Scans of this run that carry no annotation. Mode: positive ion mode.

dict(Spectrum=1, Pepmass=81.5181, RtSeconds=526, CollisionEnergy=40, MZ=np.array([54.855, 56.965, 59.521, 65.191, 67.510, 71.029, 76.515]), height=np.array([3, 100, 4, 4, 39, 5, 39]))

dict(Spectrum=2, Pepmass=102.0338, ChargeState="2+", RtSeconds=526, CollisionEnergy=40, MZ=np.array([56.965, 58.505, 59.061, 60.045, 61.040, 67.510, 70.013, 76.515, 79.018, 79.519, 85.521, 88.023, 97.029]), height=np.array([100, 12, 1, 19, 6, 50, 2, 44, 32, 1, 8, 39, 4]))

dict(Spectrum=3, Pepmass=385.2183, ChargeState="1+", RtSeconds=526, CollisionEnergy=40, MZ=np.array([59.043, 84.135, 113.391, 123.485, 127.981, 140.216, 190.384, 385.216]), height=np.array([17, 18, 19, 19, 20, 19, 18, 100]))

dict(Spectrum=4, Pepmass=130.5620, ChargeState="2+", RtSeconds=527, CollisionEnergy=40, MZ=np.array([56.965, 57.070, 60.045, 67.510, 72.937, 76.515, 77.999, 79.018, 85.520, 86.006, 86.506, 87.004, 87.505, 88.004, 88.023, 90.948, 96.009, 97.010, 97.029, 98.512, 99.512, 106.015, 108.517, 108.958, 113.963, 115.964, 116.972, 133.974]), height=np.array([6, 1, 3, 2, 3, 17, 4, 1, 12, 2, 4, 100, 5, 16, 10, 2, 31, 36, 8, 11, 6, 7, 3, 2, 16, 5, 2, 6]))

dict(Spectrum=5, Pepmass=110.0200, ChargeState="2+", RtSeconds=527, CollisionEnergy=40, MZ=np.array([56.965, 72.937, 75.496, 76.515, 77.999, 85.521, 86.006, 86.506, 87.004, 87.506, 88.004, 88.023, 90.948, 96.009, 97.010, 98.512, 113.963, 131.974]), height=np.array([2, 5, 2, 3, 6, 3, 3, 1, 100, 5, 2, 2, 3, 29, 3, 4, 31, 19]))

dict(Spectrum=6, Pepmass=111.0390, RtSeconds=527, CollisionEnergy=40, MZ=np.array([56.965, 60.045, 72.937, 77.013, 77.998, 86.018, 87.004, 88.004, 88.023, 90.948, 96.009, 97.010, 97.028, 108.958]), height=np.array([23, 3, 10, 3, 3, 4, 100, 4, 13, 5, 27, 17, 4, 4]))

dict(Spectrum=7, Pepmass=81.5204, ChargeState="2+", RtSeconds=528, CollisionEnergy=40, MZ=np.array([56.965, 58.505, 58.514, 60.098, 67.510, 67.525, 75.636, 76.515, 97.241]), height=np.array([100, 12, 10, 9, 49, 10, 9, 13, 9]))

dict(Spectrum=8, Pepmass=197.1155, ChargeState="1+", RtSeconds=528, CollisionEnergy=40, MZ=np.array([53.939, 74.931, 92.077, 126.955, 174.984]), height=np.array([32, 100, 31, 28, 32]))

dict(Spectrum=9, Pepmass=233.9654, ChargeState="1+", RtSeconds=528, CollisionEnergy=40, MZ=np.array([66.695, 68.895, 79.896, 112.473, 123.384, 131.752, 133.435]), height=np.array([91, 93, 100, 86, 97, 82, 98]))

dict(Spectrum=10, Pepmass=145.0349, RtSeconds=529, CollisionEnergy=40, MZ=np.array([56.965, 60.958, 60.987, 62.929, 78.997, 81.014, 84.960, 90.020, 97.008, 99.003, 102.970, 120.981, 121.966, 122.019, 123.023, 145.035]), height=np.array([5, 1, 4, 25, 9, 3, 14, 3, 32, 4, 4, 1, 35, 100, 1, 1]))

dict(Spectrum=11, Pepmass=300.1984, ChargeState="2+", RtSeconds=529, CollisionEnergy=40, MZ=np.array([51.095, 51.815, 53.357, 79.271, 86.246, 102.091, 142.005, 193.138]), height=np.array([64, 58, 57, 70, 60, 100, 66, 100]))

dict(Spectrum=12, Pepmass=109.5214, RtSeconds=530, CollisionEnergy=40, MZ=np.array([72.937, 77.999, 86.006, 87.004, 90.948, 95.011, 96.009]), height=np.array([6, 4, 7, 100, 3, 1, 23]))

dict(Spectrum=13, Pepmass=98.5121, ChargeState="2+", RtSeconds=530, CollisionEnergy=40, MZ=np.array([56.965, 57.045, 57.053, 67.510, 72.937, 76.515, 85.520, 87.004, 88.023, 96.010, 113.964, 126.700, 131.974]), height=np.array([100, 36, 9, 18, 14, 34, 12, 93, 9, 16, 36, 9, 53]))

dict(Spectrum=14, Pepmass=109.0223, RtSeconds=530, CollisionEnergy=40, MZ=np.array([72.937, 74.998, 77.001, 77.999, 86.007, 87.004, 90.948, 95.012, 96.009]), height=np.array([6, 3, 1, 5, 12, 100, 3, 3, 28]))

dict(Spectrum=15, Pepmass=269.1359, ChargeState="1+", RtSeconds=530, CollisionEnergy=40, MZ=np.array([94.776, 106.214, 127.612, 176.411, 202.190, 222.108, 243.803]), height=np.array([100, 80, 83, 93, 84, 91, 90]))

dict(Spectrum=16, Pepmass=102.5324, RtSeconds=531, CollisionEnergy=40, MZ=np.array([56.965, 60.045, 61.040, 70.013, 79.018, 88.023, 97.029]), height=np.array([100, 1, 5, 3, 23, 37, 3]))

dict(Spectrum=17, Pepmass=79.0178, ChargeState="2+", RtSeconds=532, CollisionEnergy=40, MZ=np.array([51.246, 51.773, 53.870, 56.965, 60.045, 67.510, 73.880, 76.515, 111.889, 146.034]), height=np.array([9, 11, 10, 100, 42, 17, 9, 40, 9, 10]))

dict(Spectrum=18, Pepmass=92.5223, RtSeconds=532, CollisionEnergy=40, MZ=np.array([60.958, 69.507, 78.511]), height=np.array([100, 30, 36]))

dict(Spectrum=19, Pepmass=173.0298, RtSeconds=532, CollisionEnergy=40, MZ=np.array([54.990, 68.076, 71.929, 72.937, 79.096, 80.993, 89.940, 90.903, 90.918, 90.948, 97.008, 99.003, 107.950, 122.019, 125.961, 130.967, 132.003, 148.977, 149.940, 149.975, 150.014]), height=np.array([3, 3, 20, 4, 3, 3, 11, 20, 3, 3, 12, 36, 18, 100, 23, 5, 4, 39, 15, 4, 64]))

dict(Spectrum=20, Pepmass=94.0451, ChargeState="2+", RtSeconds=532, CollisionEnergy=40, MZ=np.array([50.516, 58.998, 59.521, 60.022, 60.520, 62.024, 68.527, 69.027, 69.525, 71.029, 71.530, 72.028, 77.008, 77.532, 80.034, 80.535, 81.033, 82.537, 89.040, 91.542, 100.024, 118.035]), height=np.array([3, 2, 19, 3, 2, 3, 16, 2, 1, 100, 17, 7, 3, 1, 55, 6, 4, 6, 2, 2, 4, 4]))

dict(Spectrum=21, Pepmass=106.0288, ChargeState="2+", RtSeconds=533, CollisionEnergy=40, MZ=np.array([58.064, 59.651, 64.955, 80.510, 83.013, 92.018, 139.037, 154.136, 160.719, 174.510, 183.746, 205.532, 210.027]), height=np.array([48, 41, 92, 97, 75, 100, 63, 50, 49, 52, 46, 52, 59]))

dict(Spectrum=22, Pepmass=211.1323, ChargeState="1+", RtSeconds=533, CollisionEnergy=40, MZ=np.array([57.937, 88.953, 92.076, 106.963, 143.929, 167.880]), height=np.array([12, 100, 27, 27, 15, 17]))

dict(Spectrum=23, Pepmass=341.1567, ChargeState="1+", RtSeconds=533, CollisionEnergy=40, MZ=np.array([54.082, 55.963, 79.058, 105.022, 110.009, 170.807, 341.155]), height=np.array([65, 50, 58, 54, 57, 62, 100]))

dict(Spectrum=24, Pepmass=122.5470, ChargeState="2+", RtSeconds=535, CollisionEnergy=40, MZ=np.array([56.965, 58.505, 61.007, 67.510, 68.011, 70.013, 74.975, 76.515, 79.018, 79.520, 85.520, 88.023, 88.525, 90.526, 97.029, 99.531]), height=np.array([84, 11, 1, 41, 1, 7, 1, 41, 77, 3, 5, 100, 5, 4, 9, 5]))

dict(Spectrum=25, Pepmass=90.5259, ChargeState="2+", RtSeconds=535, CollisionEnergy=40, MZ=np.array([56.965, 57.475, 65.421, 67.510, 73.313, 73.767, 76.515, 79.018, 85.521, 86.128, 100.153, 143.405]), height=np.array([100, 5, 5, 35, 5, 5, 49, 8, 7, 7, 5, 6]))

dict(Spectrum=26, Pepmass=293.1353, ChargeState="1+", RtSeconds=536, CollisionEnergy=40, MZ=np.array([59.759, 66.544, 73.544, 83.860, 111.393, 161.939, 163.438, 293.136]), height=np.array([22, 26, 25, 23, 23, 26, 27, 100]))

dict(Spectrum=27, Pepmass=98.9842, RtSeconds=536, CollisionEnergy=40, MZ=np.array([56.965, 74.980, 87.004, 98.984]), height=np.array([33, 6, 15, 100]))

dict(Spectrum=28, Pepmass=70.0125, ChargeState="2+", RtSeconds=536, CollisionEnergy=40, MZ=np.array([50.524, 86.712, 109.809]), height=np.array([100, 93, 92]))

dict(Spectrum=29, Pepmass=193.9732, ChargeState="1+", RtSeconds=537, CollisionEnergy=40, MZ=np.array([58.065, 135.044, 182.988]), height=np.array([16, 100, 15]))

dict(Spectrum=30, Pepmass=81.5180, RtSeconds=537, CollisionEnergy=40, MZ=np.array([54.034, 56.965]), height=np.array([6, 100]))

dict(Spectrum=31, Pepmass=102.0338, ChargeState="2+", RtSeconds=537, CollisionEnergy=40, MZ=np.array([51.125, 55.121, 56.965, 58.505, 59.061, 60.045, 61.040, 65.311, 67.510, 68.012, 70.013, 74.976, 76.515, 78.703, 79.018, 85.520, 88.023, 88.525, 93.744, 97.028, 187.777, 190.933]), height=np.array([1, 1, 100, 10, 3, 15, 5, 1, 48, 2, 2, 1, 60, 1, 29, 9, 32, 2, 1, 6, 1, 1]))

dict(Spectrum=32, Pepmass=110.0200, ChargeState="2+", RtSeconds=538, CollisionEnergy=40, MZ=np.array([56.965, 66.491, 67.510, 72.937, 76.515, 77.999, 84.501, 86.006, 86.506, 87.004, 87.506, 88.004, 88.023, 90.948, 96.009, 96.510, 97.010, 98.512, 113.963, 131.974]), height=np.array([2, 2, 1, 7, 2, 4, 2, 2, 2, 100, 5, 2, 3, 3, 28, 2, 3, 6, 33, 22]))

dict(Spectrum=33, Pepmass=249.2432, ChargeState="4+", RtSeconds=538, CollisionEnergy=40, MZ=np.array([84.960, 87.026, 92.077, 113.454, 140.143, 226.955, 244.002, 491.434]), height=np.array([57, 53, 87, 50, 100, 98, 53, 68]))

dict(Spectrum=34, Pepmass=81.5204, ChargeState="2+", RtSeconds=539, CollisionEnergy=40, MZ=np.array([56.965, 67.510, 72.913, 76.515, 104.769, 110.768, 142.861, 154.977]), height=np.array([89, 22, 12, 100, 14, 13, 12, 13]))

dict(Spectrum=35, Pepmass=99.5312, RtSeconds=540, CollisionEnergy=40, MZ=np.array([56.965, 83.085, 86.018, 87.004, 88.023]), height=np.array([100, 21, 20, 46, 28]))

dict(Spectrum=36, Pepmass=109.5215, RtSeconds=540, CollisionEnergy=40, MZ=np.array([55.935, 72.937, 77.999, 86.007, 87.004, 90.948, 95.012, 96.009]), height=np.array([1, 7, 4, 5, 100, 4, 1, 26]))

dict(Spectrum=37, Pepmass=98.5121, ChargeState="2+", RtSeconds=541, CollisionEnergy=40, MZ=np.array([56.050, 56.965, 57.014, 57.045, 59.366, 65.329, 67.510, 71.049, 72.044, 74.883, 76.515, 87.004, 96.010, 97.009, 113.964, 116.994, 131.974, 168.156, 188.824]), height=np.array([9, 100, 9, 40, 8, 9, 13, 15, 10, 9, 39, 69, 21, 9, 53, 10, 35, 9, 9]))

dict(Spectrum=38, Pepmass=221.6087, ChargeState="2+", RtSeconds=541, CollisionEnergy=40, MZ=np.array([56.965, 62.610, 73.381, 80.090, 103.351, 107.963, 118.338, 178.091, 183.085, 192.091, 201.096, 202.642, 210.100, 218.931]), height=np.array([100, 50, 52, 53, 62, 53, 52, 55, 60, 74, 93, 51, 85, 51]))

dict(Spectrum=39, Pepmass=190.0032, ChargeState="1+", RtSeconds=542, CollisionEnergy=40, MZ=np.array([51.681, 72.277, 79.189, 134.261, 148.977, 166.987]), height=np.array([48, 53, 53, 56, 100, 58]))

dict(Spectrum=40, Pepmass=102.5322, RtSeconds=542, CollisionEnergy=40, MZ=np.array([56.965, 60.045, 61.040, 77.017, 79.018, 88.023, 97.029]), height=np.array([100, 1, 6, 1, 24, 33, 4]))

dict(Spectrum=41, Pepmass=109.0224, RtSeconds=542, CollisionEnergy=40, MZ=np.array([72.937, 74.997, 77.998, 86.007, 87.004, 90.948, 95.012, 96.009]), height=np.array([5, 3, 5, 10, 100, 3, 4, 29]))

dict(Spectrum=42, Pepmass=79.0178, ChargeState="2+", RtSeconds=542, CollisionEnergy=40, MZ=np.array([56.078, 56.965, 60.045, 67.510, 76.515, 85.520, 106.770]), height=np.array([15, 100, 75, 22, 29, 19, 14]))

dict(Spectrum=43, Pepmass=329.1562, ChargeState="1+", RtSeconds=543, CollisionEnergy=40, MZ=np.array([79.110, 86.077, 183.063, 255.120, 329.157]), height=np.array([18, 17, 28, 24, 100]))

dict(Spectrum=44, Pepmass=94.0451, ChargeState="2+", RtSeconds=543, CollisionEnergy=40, MZ=np.array([50.516, 58.998, 59.521, 60.022, 60.520, 62.024, 68.527, 69.525, 71.029, 71.530, 72.028, 77.008, 77.532, 80.034, 80.535, 81.033, 82.537, 83.038, 89.040, 100.024, 118.035]), height=np.array([3, 2, 21, 2, 2, 3, 16, 1, 100, 15, 7, 2, 3, 53, 8, 4, 7, 2, 3, 4, 4]))

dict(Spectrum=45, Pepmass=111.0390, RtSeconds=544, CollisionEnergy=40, MZ=np.array([56.965, 72.095, 72.937, 76.035, 79.018, 81.023, 87.004, 88.004, 88.023, 96.009, 97.010, 106.015, 108.958]), height=np.array([15, 3, 15, 3, 3, 3, 100, 13, 7, 29, 14, 5, 3]))

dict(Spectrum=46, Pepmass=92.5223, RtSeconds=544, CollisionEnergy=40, MZ=np.array([60.766, 60.958, 64.356, 64.717, 65.707, 69.506, 74.931, 78.512]), height=np.array([74, 100, 70, 71, 67, 75, 72, 93]))

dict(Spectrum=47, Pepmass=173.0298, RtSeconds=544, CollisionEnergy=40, MZ=np.array([56.965, 71.929, 78.997, 89.940, 90.903, 90.948, 97.008, 99.003, 107.951, 122.019, 125.961, 146.060, 148.977, 149.941, 150.014]), height=np.array([5, 20, 6, 7, 34, 4, 17, 58, 20, 100, 43, 5, 55, 16, 67]))

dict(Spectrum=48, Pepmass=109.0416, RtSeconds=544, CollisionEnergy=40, MZ=np.array([72.937, 74.998, 77.999, 84.003, 86.007, 87.004, 90.948, 95.012, 96.009]), height=np.array([6, 2, 5, 1, 12, 100, 4, 2, 27]))

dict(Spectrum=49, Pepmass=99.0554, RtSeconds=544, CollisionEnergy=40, MZ=np.array([56.965, 87.004, 88.023]), height=np.array([100, 43, 38]))

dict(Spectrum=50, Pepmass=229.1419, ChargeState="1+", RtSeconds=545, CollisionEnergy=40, MZ=np.array([54.034, 81.374, 83.446, 97.075, 103.642, 106.829]), height=np.array([37, 43, 43, 100, 54, 47]))

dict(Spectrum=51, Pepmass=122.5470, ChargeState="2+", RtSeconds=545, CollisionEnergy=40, MZ=np.array([56.965, 58.505, 67.510, 70.013, 74.975, 76.515, 79.018, 79.520, 85.521, 88.023, 88.525, 90.526, 97.029, 99.531]), height=np.array([85, 9, 39, 8, 1, 40, 77, 3, 5, 100, 5, 4, 8, 4]))

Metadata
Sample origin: Canis lupus familiaris
Instrument: Thermo Q Exactive Orbitrap
Sample: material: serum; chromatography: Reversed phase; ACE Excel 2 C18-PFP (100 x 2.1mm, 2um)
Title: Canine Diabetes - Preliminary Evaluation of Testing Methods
